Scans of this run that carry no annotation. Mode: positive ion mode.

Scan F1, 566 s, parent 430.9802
226.985; 100 | 158.989; 72 | 429.361; 55 | 429.417; 46 | 429.389; 41 | 374.093; 39 | 226.778; 38 | 412.396; 38 | 215.773; 37 | 300.051; 37 | 277.229; 36 | 281.040; 36 | 120.002; 35 | 213.144; 35 | 329.292; 35 | 375.312; 35 | 195.127; 34 | 133.007; 33 | 148.915; 33 | 213.167; 33 | 228.117; 33 | 340.272; 32 | 346.332; 32 | 228.989; 32 | 388.284; 32 | 429.297; 32 | 291.204; 31 | 303.280; 31 | 311.333; 31 | 360.384; 31 | 373.361; 31 | 320.232; 30 | 374.351; 30 | 410.841; 30 | 186.013; 29 | 234.157; 29

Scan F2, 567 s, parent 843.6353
843.630; 100 | 430.984; 53 | 226.984; 49 | 841.757; 49 | 362.981; 47 | 841.692; 45 | 364.979; 44 | 361.262; 43 | 603.566; 42 | 257.196; 40 | 357.277; 40 | 841.603; 40 | 506.470; 39 | 508.617; 39 | 209.109; 38 | 416.769; 38 | 488.948; 38 | 401.395; 37 | 469.299; 37 | 447.970; 36 | 242.968; 35 | 429.271; 35 | 511.715; 35 | 216.956; 34 | 281.828; 34 | 437.259; 34 | 504.416; 34 | 530.269; 34 | 175.155; 34 | 320.880; 34 | 438.919; 34 | 467.275; 34 | 511.296; 34 | 599.553; 34 | 448.953; 33 | 266.212; 32

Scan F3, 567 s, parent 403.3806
331.256; 100 | 401.368; 91 | 266.196; 61 | 264.209; 60 | 343.263; 60 | 181.073; 59 | 135.061; 58 | 263.197; 58 | 237.188; 56 | 317.222; 55 | 311.206; 53 | 389.257; 53 | 260.280; 49 | 347.306; 49 | 401.318; 49 | 305.175; 47 | 317.250; 46 | 333.270; 46 | 346.220; 46 | 357.311; 46 | 261.189; 45 | 383.327; 45 | 361.330; 44 | 283.302; 42 | 313.253; 42 | 132.125; 41 | 136.094; 41 | 137.120; 41 | 347.199; 41 | 239.138; 39 | 293.222; 39 | 334.176; 38 | 291.164; 36 | 315.204; 36 | 359.282; 36 | 251.164; 35

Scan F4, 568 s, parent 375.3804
373.265; 100 | 150.114; 75 | 277.190; 58 | 283.318; 53 | 109.113; 50 | 233.783; 50 | 317.257; 50 | 319.239; 50 | 133.104; 49 | 107.103; 48 | 220.143; 48 | 315.216; 47 | 125.114; 45 | 317.230; 42 | 330.370; 42 | 263.094; 41 | 373.303; 40 | 317.180; 39 | 247.130; 38 | 329.246; 37 | 330.193; 37 | 182.915; 36 | 226.194; 36 | 263.188; 36 | 275.199; 35 | 252.131; 34 | 320.229; 34 | 359.222; 33 | 373.370; 33 | 249.153; 30 | 359.305; 30 | 263.159; 27 | 317.315; 24 | 299.190; 20 | 187.098; 18 | 237.108; 16

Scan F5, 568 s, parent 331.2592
331.262; 100 | 107.081; 29 | 166.182; 25 | 269.326; 24 | 97.081; 24 | 153.110; 24 | 165.127; 22 | 208.233; 21 | 125.114; 21 | 273.109; 21 | 329.185; 20 | 149.153; 19 | 237.185; 17 | 206.221; 16 | 212.053; 13 | 243.120; 13 | 229.116; 11 | 229.152; 7 | 206.247; 7 | 107.103; 4

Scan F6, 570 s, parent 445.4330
445.430; 100 | 375.342; 53 | 443.371; 52 | 404.132; 43 | 291.235; 38 | 217.147; 38 | 123.061; 37 | 107.982; 36 | 144.099; 36 | 97.118; 35 | 359.358; 35 | 389.286; 35 | 102.084; 34 | 377.222; 33 | 163.171; 32 | 241.069; 31 | 377.272; 31 | 389.313; 30 | 427.358; 30 | 235.169; 29 | 399.314; 29 | 158.986; 29 | 174.092; 29 | 307.158; 29 | 205.117; 28 | 416.652; 28 | 443.462; 28 | 237.182; 27 | 267.158; 27 | 429.301; 27 | 429.387; 27 | 443.307; 27 | 139.111; 26 | 384.221; 26 | 387.274; 26 | 387.348; 26

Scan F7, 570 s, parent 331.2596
331.259; 100 | 123.139; 30 | 288.203; 23 | 154.997; 23 | 95.097; 22 | 203.061; 21 | 157.108; 19 | 199.098; 18 | 329.238; 18 | 155.091; 17 | 300.041; 17 | 219.907; 17 | 195.022; 16 | 109.121; 15 | 289.313; 15 | 91.066; 15 | 120.105; 14 | 314.142; 14 | 240.304; 10 | 290.139; 9 | 231.251; 5

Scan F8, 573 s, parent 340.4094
340.410; 100 | 109.120; 16 | 149.925; 9 | 187.136; 8 | 162.165; 7 | 139.127; 7 | 179.214; 7 | 116.123; 7 | 159.065; 7 | 100.089; 7 | 95.100; 7 | 300.051; 7 | 98.121; 6 | 163.100; 6 | 240.294; 6 | 107.101; 6 | 111.097; 6 | 135.028; 6 | 172.144; 6 | 147.019; 6 | 240.261; 6 | 123.097; 5 | 145.846; 5 | 183.128; 5 | 256.173; 5 | 223.127; 5 | 119.112; 4 | 298.361; 4 | 205.151; 4 | 184.196; 3 | 138.122; 2 | 197.145; 2

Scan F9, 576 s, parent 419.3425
419.341; 100 | 417.318; 36 | 417.427; 22 | 417.357; 15 | 205.114; 14 | 417.389; 14 | 290.255; 13 | 123.134; 13 | 221.077; 12 | 416.502; 12 | 263.201; 12 | 247.202; 11 | 107.101; 11 | 164.138; 11 | 251.136; 11 | 293.188; 11 | 411.060; 11 | 120.981; 10 | 135.132; 10 | 260.174; 10 | 402.321; 10 | 307.158; 10 | 303.360; 10 | 359.309; 10 | 374.363; 10 | 209.098; 9 | 291.157; 9 | 357.263; 9 | 417.213; 9 | 167.094; 9 | 175.139; 9 | 201.120; 9 | 235.169; 9 | 275.208; 9 | 362.330; 9 | 123.059; 9

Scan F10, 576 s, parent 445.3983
445.399; 100 | 307.266; 59 | 443.353; 58 | 387.276; 55 | 443.409; 55 | 387.340; 46 | 165.037; 44 | 130.113; 40 | 429.412; 40 | 127.135; 39 | 179.097; 38 | 291.269; 38 | 345.322; 38 | 385.185; 38 | 158.988; 38 | 172.144; 38 | 242.965; 38 | 376.268; 38 | 402.369; 37 | 403.376; 37 | 223.166; 36 | 123.099; 35 | 241.979; 35 | 289.191; 35 | 291.222; 35 | 179.012; 34 | 177.189; 33 | 193.117; 33 | 263.165; 33 | 308.236; 33 | 385.294; 33 | 391.247; 33 | 311.228; 32 | 107.101; 30 | 123.064; 30 | 275.175; 30

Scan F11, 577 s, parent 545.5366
543.520; 100 | 545.535; 68 | 457.506; 22 | 235.165; 17 | 543.414; 16 | 123.059; 14 | 255.158; 14 | 483.528; 14 | 276.220; 14 | 237.158; 14 | 527.520; 13 | 204.137; 13 | 377.284; 13 | 480.976; 13 | 279.195; 13 | 434.878; 13 | 503.885; 13 | 246.268; 13 | 417.436; 13 | 463.283; 12 | 137.158; 12 | 181.114; 12 | 193.191; 12 | 269.176; 12 | 341.243; 12 | 446.456; 12 | 528.511; 12 | 123.136; 12 | 263.207; 12 | 444.486; 12 | 333.325; 11 | 375.369; 11 | 448.486; 11 | 542.481; 11 | 237.265; 11 | 294.171; 11

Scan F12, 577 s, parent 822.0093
482.655; 100 | 321.209; 95 | 394.309; 89 | 401.448; 86 | 786.650; 81 | 569.518; 79 | 730.689; 79 | 115.093; 78 | 548.045; 78 | 604.952; 78 | 95.097; 76 | 299.121; 76 | 191.134; 75 | 193.147; 73 | 458.327; 73 | 338.293; 70 | 341.409; 70 | 688.557; 70 | 191.169; 68 | 608.000; 68 | 209.098; 67 | 457.266; 67 | 485.480; 67 | 818.652; 67 | 263.253; 65 | 479.353; 65 | 295.261; 63 | 408.674; 63 | 691.543; 63 | 218.004; 62 | 487.485; 62 | 554.396; 62 | 590.581; 62 | 685.458; 62 | 385.400; 60 | 405.281; 60

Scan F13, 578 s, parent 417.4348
417.431; 100 | 331.214; 56 | 343.287; 56 | 415.397; 56 | 124.110; 54 | 332.868; 52 | 168.135; 49 | 367.325; 47 | 399.297; 47 | 220.965; 46 | 345.255; 46 | 304.766; 45 | 401.359; 45 | 415.355; 44 | 179.092; 43 | 291.269; 43 | 333.296; 43 | 237.151; 42 | 321.270; 42 | 219.167; 41 | 303.239; 41 | 415.428; 41 | 123.132; 40 | 149.046; 40 | 235.169; 40 | 359.316; 40 | 113.078; 39 | 357.259; 39 | 203.129; 38 | 237.081; 37 | 277.213; 37 | 349.369; 37 | 361.321; 37 | 279.162; 36 | 123.055; 35 | 185.062; 34

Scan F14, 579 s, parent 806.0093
226.983; 100 | 709.506; 98 | 158.987; 73 | 175.166; 65 | 803.728; 62 | 529.560; 61 | 781.272; 57 | 741.588; 55 | 305.235; 51 | 307.158; 51 | 427.307; 51 | 705.943; 51 | 194.114; 50 | 286.354; 50 | 325.296; 49 | 447.963; 49 | 785.958; 49 | 127.169; 48 | 243.999; 48 | 329.214; 48 | 381.117; 46 | 293.148; 45 | 321.209; 45 | 455.349; 45 | 493.426; 45 | 117.109; 44 | 510.624; 44 | 401.966; 43 | 721.582; 43 | 299.355; 42 | 533.079; 42 | 617.564; 42 | 103.021; 41 | 109.117; 41 | 240.294; 41 | 362.984; 41

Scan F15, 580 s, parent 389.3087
389.311; 100 | 387.300; 23 | 333.216; 22 | 122.134; 19 | 149.046; 17 | 334.282; 17 | 218.151; 17 | 349.291; 17 | 165.109; 16 | 181.106; 16 | 287.204; 16 | 347.278; 16 | 121.118; 15 | 179.193; 15 | 105.004; 14 | 218.187; 14 | 371.200; 14 | 105.086; 13 | 184.916; 13 | 387.356; 13 | 119.099; 13 | 207.134; 13 | 332.243; 13 | 318.305; 12 | 331.231; 12 | 345.292; 12 | 175.066; 12 | 179.166; 12 | 191.136; 12 | 261.116; 12 | 275.133; 12 | 372.167; 12 | 180.169; 11 | 303.280; 11 | 374.367; 11 | 203.169; 11

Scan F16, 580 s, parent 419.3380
419.339; 100 | 417.312; 28 | 417.375; 25 | 417.450; 22 | 249.219; 20 | 251.123; 18 | 275.207; 16 | 329.229; 15 | 417.389; 14 | 107.066; 13 | 375.207; 13 | 335.269; 12 | 105.011; 12 | 342.288; 12 | 353.215; 12 | 401.232; 12 | 359.343; 12 | 365.314; 12 | 278.208; 11 | 265.158; 11 | 294.188; 11 | 150.044; 11 | 247.130; 11 | 345.252; 10 | 105.084; 9 | 249.187; 9 | 267.162; 9 | 306.182; 9 | 226.988; 9 | 320.247; 9 | 363.319; 9 | 233.113; 9 | 281.211; 9 | 350.322; 9 | 359.309; 9 | 135.139; 9

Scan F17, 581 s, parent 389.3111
389.311; 100 | 387.309; 22 | 184.916; 18 | 120.099; 15 | 138.075; 15 | 329.298; 15 | 187.052; 14 | 161.087; 14 | 331.243; 13 | 319.197; 13 | 272.218; 12 | 289.177; 12 | 212.131; 12 | 277.140; 12 | 340.820; 12 | 235.093; 12 | 273.162; 11 | 305.277; 11 | 371.242; 11 | 109.115; 11 | 149.046; 10 | 261.158; 10 | 159.100; 10 | 271.136; 10 | 317.244; 10 | 207.166; 10 | 231.872; 10 | 303.291; 9 | 341.247; 9 | 255.199; 9 | 301.256; 8 | 387.261; 8 | 143.114; 8 | 277.170; 8 | 316.758; 8 | 142.940; 8

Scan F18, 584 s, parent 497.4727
497.472; 100 | 226.985; 23 | 158.988; 21 | 495.361; 16 | 363.236; 11 | 123.139; 8 | 223.163; 8 | 263.214; 7 | 293.219; 7 | 353.212; 7 | 184.918; 7 | 193.108; 7 | 257.303; 7 | 413.319; 7 | 149.122; 6 | 242.284; 6 | 250.102; 6 | 161.004; 6 | 495.480; 6 | 156.174; 6 | 438.280; 6 | 483.410; 6 | 267.155; 6 | 308.198; 6 | 361.315; 6 | 363.312; 6 | 494.475; 6 | 181.112; 6 | 311.267; 6 | 175.181; 6 | 177.189; 6 | 371.327; 6 | 494.391; 6 | 388.410; 5 | 424.370; 5 | 119.102; 5

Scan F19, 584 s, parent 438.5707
349.215; 100 | 321.245; 96 | 319.207; 91 | 243.210; 87 | 97.116; 85 | 113.082; 85 | 123.061; 85 | 273.106; 85 | 277.213; 85 | 436.411; 83 | 277.140; 80 | 377.277; 80 | 436.330; 80 | 197.204; 78 | 122.109; 76 | 209.136; 76 | 218.195; 76 | 405.397; 76 | 235.236; 74 | 249.260; 74 | 253.149; 74 | 193.189; 70 | 422.458; 70 | 436.378; 70 | 273.083; 69 | 405.446; 69 | 111.135; 67 | 253.308; 67 | 264.248; 67 | 123.136; 65 | 168.841; 63 | 233.162; 63 | 297.155; 63 | 319.385; 63 | 265.268; 61 | 302.231; 61

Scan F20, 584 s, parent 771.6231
771.619; 100 | 226.985; 89 | 362.979; 66 | 185.143; 58 | 769.713; 46 | 430.979; 46 | 247.866; 43 | 495.365; 39 | 769.827; 36 | 769.654; 36 | 294.984; 33 | 153.120; 31 | 317.138; 31 | 210.225; 31 | 487.489; 31 | 501.475; 31 | 517.455; 30 | 457.475; 29 | 487.098; 29 | 179.089; 29 | 523.294; 29 | 367.776; 28 | 227.024; 27 | 474.437; 27 | 600.412; 27 | 658.586; 27 | 390.348; 27 | 294.188; 26 | 549.495; 26 | 361.319; 26 | 472.977; 26 | 716.687; 26 | 293.178; 25 | 389.356; 25 | 497.170; 25 | 307.205; 24

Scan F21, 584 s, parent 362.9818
361.326; 100 | 361.292; 45 | 158.988; 41 | 361.275; 40 | 226.986; 36 | 191.097; 35 | 250.219; 34 | 295.237; 27 | 360.417; 27 | 149.158; 24 | 167.092; 23 | 361.220; 23 | 90.992; 22 | 360.387; 22 | 251.166; 21 | 275.192; 20 | 305.252; 20 | 176.131; 18 | 247.904; 18 | 206.116; 18 | 251.139; 18 | 272.195; 18 | 289.181; 18 | 160.992; 17 | 173.080; 17 | 261.151; 17 | 163.140; 17 | 261.219; 17 | 155.134; 16 | 303.237; 16 | 303.277; 16 | 307.367; 16 | 327.176; 16 | 361.185; 16 | 208.092; 16 | 263.214; 16

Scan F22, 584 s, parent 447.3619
447.360; 100 | 445.426; 48 | 445.389; 28 | 375.387; 22 | 333.327; 21 | 223.106; 15 | 291.157; 14 | 445.460; 14 | 176.099; 13 | 229.137; 13 | 379.262; 13 | 128.973; 13 | 359.347; 12 | 403.284; 12 | 150.112; 12 | 319.222; 12 | 389.317; 12 | 107.939; 12 | 158.985; 12 | 189.012; 12 | 260.084; 12 | 427.237; 12 | 263.204; 11 | 284.290; 11 | 374.036; 11 | 141.071; 11 | 359.279; 11 | 362.322; 11 | 377.330; 11 | 134.126; 10 | 248.173; 10 | 293.219; 10 | 385.353; 10 | 147.145; 10 | 151.178; 10 | 237.221; 10

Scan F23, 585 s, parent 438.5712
436.316; 100 | 181.111; 91 | 113.076; 86 | 158.178; 80 | 435.336; 77 | 367.245; 75 | 164.953; 69 | 350.251; 69 | 305.179; 68 | 253.815; 66 | 293.223; 66 | 309.209; 66 | 259.084; 65 | 311.098; 65 | 208.107; 63 | 349.309; 63 | 435.385; 63 | 323.271; 62 | 305.252; 60 | 309.370; 60 | 321.184; 60 | 162.160; 58 | 282.180; 57 | 331.127; 57 | 336.272; 57 | 239.253; 55 | 309.167; 55 | 391.268; 55 | 137.153; 54 | 295.193; 54 | 301.014; 54 | 331.308; 54 | 301.335; 52 | 349.358; 52 | 362.012; 51 | 436.266; 51

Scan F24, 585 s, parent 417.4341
415.330; 100 | 415.380; 84 | 122.077; 76 | 280.340; 64 | 151.165; 50 | 233.183; 50 | 245.141; 50 | 165.145; 49 | 251.171; 49 | 329.260; 48 | 207.177; 47 | 373.297; 46 | 360.370; 45 | 371.350; 45 | 360.306; 44 | 207.126; 42 | 219.170; 42 | 238.146; 41 | 384.314; 41 | 319.204; 40 | 149.044; 39 | 301.180; 39 | 415.203; 39 | 415.284; 39 | 116.065; 38 | 142.080; 38 | 290.272; 38 | 361.287; 38 | 123.100; 37 | 125.110; 37 | 180.830; 37 | 201.176; 37 | 238.957; 37 | 373.331; 37 | 235.857; 36 | 163.061; 35

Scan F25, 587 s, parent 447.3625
447.363; 100 | 445.346; 31 | 445.408; 31 | 445.423; 23 | 145.123; 12 | 445.311; 12 | 233.113; 11 | 387.391; 10 | 412.304; 10 | 445.505; 10 | 149.160; 9 | 288.085; 9 | 319.279; 9 | 445.254; 9 | 237.176; 9 | 246.134; 9 | 238.143; 9 | 419.260; 9 | 277.147; 8 | 279.210; 8 | 221.150; 8 | 165.114; 8 | 445.522; 8 | 265.142; 8 | 290.258; 8 | 380.740; 8 | 413.278; 8 | 429.379; 8 | 343.279; 7 | 377.288; 7 | 389.310; 7 | 137.116; 7 | 158.990; 7 | 391.275; 7 | 123.057; 7 | 163.095; 7

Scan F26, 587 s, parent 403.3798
345.290; 100 | 303.201; 83 | 232.154; 73 | 235.165; 72 | 304.203; 72 | 259.205; 70 | 279.195; 70 | 253.108; 69 | 289.258; 66 | 307.234; 64 | 237.145; 62 | 261.183; 62 | 293.154; 62 | 333.216; 62 | 401.212; 62 | 157.086; 61 | 240.190; 61 | 345.237; 61 | 170.116; 59 | 254.189; 59 | 114.107; 58 | 361.240; 58 | 237.967; 56 | 315.212; 56 | 334.227; 56 | 401.321; 56 | 109.119; 55 | 127.052; 55 | 191.094; 55 | 357.274; 55 | 401.374; 55 | 347.226; 53 | 399.253; 53 | 251.168; 52 | 263.211; 52 | 316.206; 52

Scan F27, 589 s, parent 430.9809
158.988; 100 | 429.361; 48 | 226.987; 45 | 429.326; 39 | 364.307; 38 | 111.101; 30 | 429.284; 28 | 293.298; 28 | 273.188; 27 | 263.236; 26 | 175.174; 25 | 87.095; 25 | 429.404; 24 | 125.041; 23 | 376.310; 23 | 226.949; 22 | 267.080; 21 | 275.162; 21 | 393.310; 21 | 90.990; 20 | 147.022; 20 | 363.270; 20 | 375.295; 20 | 277.193; 20 | 184.908; 19 | 248.177; 18 | 123.066; 18 | 334.282; 18 | 371.223; 18 | 99.951; 17 | 330.301; 17 | 375.373; 17 | 235.209; 17 | 365.188; 16 | 157.103; 16 | 223.062; 16

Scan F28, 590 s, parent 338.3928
338.395; 100 | 209.114; 38 | 249.146; 30 | 257.121; 30 | 278.192; 30 | 114.107; 28 | 195.129; 26 | 203.092; 25 | 141.081; 24 | 145.124; 24 | 253.184; 24 | 163.138; 22 | 254.319; 22 | 109.119; 21 | 181.108; 20 | 248.167; 19 | 295.158; 19 | 224.166; 18 | 161.156; 17 | 201.111; 17 | 205.114; 17 | 150.125; 14 | 123.064; 12 | 205.941; 6

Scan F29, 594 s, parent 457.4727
457.472; 100 | 179.179; 17 | 184.929; 17 | 455.419; 15 | 123.132; 15 | 139.095; 14 | 258.133; 13 | 400.240; 13 | 203.203; 13 | 216.054; 13 | 371.392; 13 | 180.207; 12 | 448.966; 12 | 397.291; 12 | 454.834; 12 | 124.954; 12 | 437.314; 12 | 455.327; 12 | 389.319; 12 | 113.112; 11 | 123.063; 11 | 147.063; 11 | 347.185; 11 | 415.276; 11 | 441.319; 11 | 443.341; 11 | 182.988; 11 | 212.146; 11 | 275.202; 11 | 437.227; 11 | 455.380; 10 | 402.331; 10 | 281.121; 10 | 368.417; 10 | 373.331; 10 | 207.140; 9

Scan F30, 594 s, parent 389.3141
389.314; 100 | 387.307; 18 | 149.042; 14 | 107.892; 12 | 175.102; 11 | 235.133; 11 | 288.207; 11 | 130.870; 10 | 189.116; 10 | 223.966; 10 | 261.280; 10 | 373.292; 9 | 111.061; 9 | 173.041; 9 | 123.132; 9 | 251.168; 9 | 248.133; 8 | 213.124; 8 | 333.213; 8 | 214.177; 8 | 345.296; 8 | 123.097; 8 | 329.224; 8 | 189.075; 8 | 387.356; 8 | 303.083; 7 | 319.798; 7 | 324.209; 7 | 333.285; 7 | 279.159; 7 | 319.243; 7 | 323.196; 7 | 331.206; 7 | 373.247; 7 | 373.139; 7 | 387.383; 7

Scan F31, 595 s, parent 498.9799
158.987; 100 | 496.650; 26 | 496.905; 26 | 497.459; 25 | 205.231; 20 | 496.819; 18 | 123.068; 18 | 226.986; 17 | 275.159; 16 | 458.386; 16 | 366.300; 15 | 445.435; 15 | 441.407; 15 | 495.892; 15 | 497.422; 15 | 167.130; 14 | 392.375; 14 | 435.264; 14 | 123.139; 14 | 137.116; 14 | 465.295; 14 | 467.397; 14 | 256.304; 13 | 315.244; 13 | 122.911; 13 | 129.165; 13 | 152.178; 13 | 297.217; 13 | 373.297; 13 | 497.365; 13 | 434.463; 12 | 496.414; 12 | 223.127; 12 | 273.188; 12 | 293.240; 12 | 403.336; 12

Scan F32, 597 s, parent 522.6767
522.677; 100 | 71.972; 6 | 519.437; 6 | 150.120; 6 | 251.130; 6 | 513.618; 5 | 133.120; 5 | 181.114; 5 | 193.112; 5 | 224.136; 5 | 349.268; 5 | 503.568; 5 | 219.164; 5 | 229.255; 5 | 253.001; 5 | 520.409; 5 | 339.224; 4 | 417.355; 4 | 457.455; 4 | 95.097; 4 | 163.133; 4 | 249.181; 4 | 294.154; 4 | 461.362; 4 | 137.118; 4 | 224.956; 4 | 195.097; 4 | 291.209; 4 | 323.203; 4 | 324.202; 4 | 365.208; 4 | 459.508; 4 | 520.637; 4

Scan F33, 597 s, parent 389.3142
389.308; 100 | 387.290; 13 | 251.161; 12 | 310.800; 10 | 332.174; 9 | 331.268; 9 | 303.235; 9 | 127.088; 9 | 165.070; 9 | 217.159; 9 | 359.275; 9 | 161.118; 8 | 347.374; 8 | 251.082; 7 | 273.191; 7 | 277.983; 7 | 287.190; 7 | 149.156; 7 | 371.284; 7 | 229.158; 7 | 243.079; 7 | 275.212; 7 | 306.230; 7 | 345.292; 7 | 149.036; 6 | 195.161; 6 | 235.136; 6 | 123.059; 6 | 189.107; 6 | 277.180; 6 | 387.348; 6 | 151.063; 6 | 227.114; 6 | 98.933; 6 | 372.309; 6 | 321.298; 5

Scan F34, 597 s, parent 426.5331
198.256; 100 | 254.322; 54 | 192.175; 48 | 254.183; 42 | 289.177; 42 | 85.936; 40 | 137.081; 40 | 160.832; 40 | 310.246; 39 | 121.084; 37 | 230.275; 37 | 235.163; 37 | 424.508; 37 | 108.103; 36 | 179.166; 36 | 272.945; 35 | 216.939; 34 | 311.344; 34 | 217.185; 33 | 226.988; 33 | 239.216; 33 | 370.296; 33 | 189.149; 32 | 212.271; 31 | 385.376; 31 | 207.212; 30 | 329.228; 30 | 133.127; 29 | 220.974; 29 | 365.280; 29 | 202.249; 29 | 380.243; 29 | 201.058; 28 | 201.996; 28 | 356.932; 28 | 262.217; 27

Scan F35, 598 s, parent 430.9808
158.987; 100 | 429.359; 51 | 90.989; 43 | 100.053; 30 | 385.388; 29 | 159.985; 28 | 177.121; 27 | 321.298; 25 | 227.288; 24 | 385.349; 24 | 249.150; 24 | 372.357; 23 | 388.422; 23 | 226.990; 23 | 329.391; 23 | 343.268; 23 | 388.344; 23 | 389.298; 23 | 137.153; 22 | 179.134; 22 | 261.190; 22 | 277.260; 22 | 293.216; 22 | 294.188; 22 | 309.331; 22 | 415.355; 22 | 215.157; 21 | 333.253; 21 | 360.313; 21 | 429.289; 21 | 193.108; 20 | 243.250; 20 | 120.070; 20 | 151.138; 20 | 165.073; 20 | 165.155; 20

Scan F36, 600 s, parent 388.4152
193.111; 100 | 261.724; 89 | 165.127; 69 | 203.135; 68 | 247.190; 68 | 318.266; 67 | 371.261; 64 | 264.145; 62 | 195.091; 61 | 219.126; 60 | 235.163; 60 | 301.214; 60 | 233.262; 58 | 287.187; 58 | 319.277; 58 | 233.107; 57 | 249.156; 54 | 261.159; 54 | 386.436; 54 | 248.177; 53 | 269.718; 53 | 177.959; 51 | 184.918; 51 | 249.181; 51 | 223.127; 50 | 126.047; 49 | 326.978; 49 | 365.257; 49 | 251.142; 47 | 266.323; 47 | 331.243; 47 | 151.019; 44 | 313.226; 44 | 191.067; 43 | 281.174; 43 | 191.169; 42

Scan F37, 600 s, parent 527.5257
527.526; 100 | 525.511; 17 | 525.377; 15 | 443.414; 14 | 525.932; 14 | 524.922; 12 | 524.695; 12 | 525.666; 12 | 525.440; 11 | 508.621; 10 | 278.218; 10 | 524.649; 9 | 155.129; 8 | 459.485; 8 | 225.210; 8 | 329.224; 8 | 109.117; 7 | 139.095; 7 | 123.099; 7 | 506.619; 7 | 253.248; 7 | 175.158; 7 | 349.291; 7 | 389.400; 7 | 473.462; 7 | 141.045; 7 | 158.992; 7 | 395.286; 7 | 525.322; 7 | 525.637; 7 | 226.983; 7 | 355.264; 7 | 492.733; 7 | 127.171; 6

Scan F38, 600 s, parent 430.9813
226.987; 100 | 158.988; 83 | 429.323; 26 | 429.369; 21 | 345.325; 21 | 429.399; 19 | 361.217; 17 | 217.162; 16 | 333.301; 16 | 90.992; 13 | 251.149; 13 | 369.702; 13 | 240.239; 13 | 291.206; 13 | 365.211; 13 | 371.311; 13 | 206.159; 12 | 125.037; 12 | 123.139; 11 | 211.121; 11 | 250.156; 11 | 184.218; 11 | 245.113; 11 | 271.152; 11 | 303.284; 11 | 334.267; 11 | 205.111; 11 | 375.331; 11 | 263.204; 10 | 362.284; 10 | 390.304; 10 | 159.992; 10 | 206.130; 10 | 361.247; 10

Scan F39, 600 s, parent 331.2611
331.259; 100 | 288.312; 25 | 91.070; 23 | 329.262; 23 | 302.127; 21 | 99.090; 19 | 212.134; 18 | 206.221; 18 | 292.347; 18 | 275.208; 17 | 314.220; 17 | 107.110; 16 | 177.115; 15 | 271.205; 15 | 209.107; 14 | 203.058; 14 | 255.152; 14 | 274.041; 14 | 245.188; 13 | 259.196; 13 | 116.129; 13 | 189.077; 12 | 326.964; 10 | 205.114; 8 | 195.127; 6

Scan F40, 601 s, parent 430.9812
429.398; 100 | 158.988; 81 | 226.986; 48 | 373.364; 43 | 133.111; 40 | 373.292; 38 | 151.175; 34 | 289.110; 33 | 429.324; 33 | 251.164; 31 | 109.116; 31 | 416.307; 30 | 429.441; 29 | 299.211; 28 | 162.034; 27 | 319.279; 27 | 389.286; 27 | 295.166; 26 | 369.289; 26 | 328.189; 25 | 345.291; 25 | 205.117; 25 | 345.330; 25 | 373.258; 25 | 375.231; 25 | 193.108; 24 | 202.117; 24 | 221.148; 24 | 341.192; 24 | 319.222; 23 | 366.216; 23 | 248.170; 23 | 365.257; 23 | 137.151; 22 | 316.213; 22 | 331.272; 22

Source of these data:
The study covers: Acropora, Porites
Acquired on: maXis
Study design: Coral holobionts on remote reef islands were sampled along transects across the interface with competing algae or other corals. Samples A to E run from coral, through the interaction zone, into the competitor. The study tests how self versus non-self interactions change the coral metabolome.
Sample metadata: extract: 70% methanol; setting: Malden island; method: maXis qTOF positive mode; material: coral or algae tissue disc; transect sample: A
Study: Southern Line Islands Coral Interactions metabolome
